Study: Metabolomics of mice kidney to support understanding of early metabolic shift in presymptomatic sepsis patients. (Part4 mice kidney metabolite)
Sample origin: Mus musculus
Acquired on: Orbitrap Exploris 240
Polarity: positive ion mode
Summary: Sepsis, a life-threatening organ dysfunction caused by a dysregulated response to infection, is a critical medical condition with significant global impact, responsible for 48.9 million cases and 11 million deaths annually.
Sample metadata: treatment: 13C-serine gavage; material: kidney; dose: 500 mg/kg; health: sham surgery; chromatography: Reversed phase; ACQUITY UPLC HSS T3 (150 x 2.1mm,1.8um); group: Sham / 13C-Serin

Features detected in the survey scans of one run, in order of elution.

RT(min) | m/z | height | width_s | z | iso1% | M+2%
5.06 | 575.125 | 7.5e5 | 3 | - | - | -
5.06 | 138.043 | 5.1e5 | 3 | 1 | 6 | -
5.06 | 153.066 | 4.8e5 | 3 | - | - | -
5.06 | 599.091 | 3.9e5 | 3 | 1 | 29 | 49
5.06 | 369.013 | 3.2e5 | 3 | 1 | 23 | -
5.06 | 140.056 | 2.8e5 | 3 | - | - | -
5.06 | 313.126 | 2.7e5 | 3 | - | - | -
5.06 | 119.959 | 1.6e5 | 120 | - | - | -
5.06 | 272.098 | 1.3e5 | 3 | - | - | -
5.06 | 457.154 | 9.8e4 | 3 | - | - | -
5.07 | 217.118 | 4.8e5 | 2 | - | - | -
5.07 | 417.246 | 4.4e5 | 3 | 1 | 20 | -
5.07 | 416.005 | 2.2e5 | 3 | - | - | -
5.07 | 129.055 | 2.0e5 | 4 | - | - | -
5.07 | 147.076 | 9.9e4 | 3 | - | - | -
5.08 | 223.118 | 9.8e5 | 23 | 1 | 11 | -
5.08 | 123.055 | 8.4e5 | 20 | - | - | -
5.08 | 201.123 | 3.7e5 | 3 | - | - | -
5.08 | 288.144 | 2.5e5 | 3 | - | - | -
5.08 | 316.187 | 1.5e5 | 2 | - | - | -
5.08 | 345.225 | 9.5e4 | 3 | - | - | -
5.09 | 307.122 | 1.0e6 | 3 | 1 | 16 | -
5.09 | 388.154 | 2.1e5 | 3 | - | - | -
5.09 | 274.176 | 1.7e5 | 4 | - | - | -
5.09 | 225.645 | 1.1e5 | 4 | - | - | -
5.09 | 240.144 | 1.0e5 | 14 | - | - | -
5.10 | 222.079 | 1.8e5 | 3 | - | - | -
5.10 | 269.113 | 1.7e5 | 3 | - | - | -
5.12 | 284.099 | 6.6e5 | 3 | - | - | -
5.12 | 152.057 | 5.1e5 | 3 | - | - | -
5.12 | 199.180 | 3.3e5 | 4 | 1 | 13 | -
5.12 | 306.081 | 2.0e5 | 2 | - | - | -
5.12 | 246.206 | 1.6e5 | 2 | - | - | -
5.12 | 488.235 | 9.5e4 | 3 | - | - | -
5.12 | 347.193 | 9.1e4 | 3 | - | - | -
5.13 | 189.123 | 7.1e5 | 3 | - | - | -
5.13 | 302.135 | 3.9e5 | 3 | - | - | -
5.13 | 284.124 | 3.8e5 | 3 | - | - | -
5.13 | 342.127 | 2.1e5 | 3 | - | - | -
5.13 | 320.145 | 2.0e5 | 3 | - | - | -
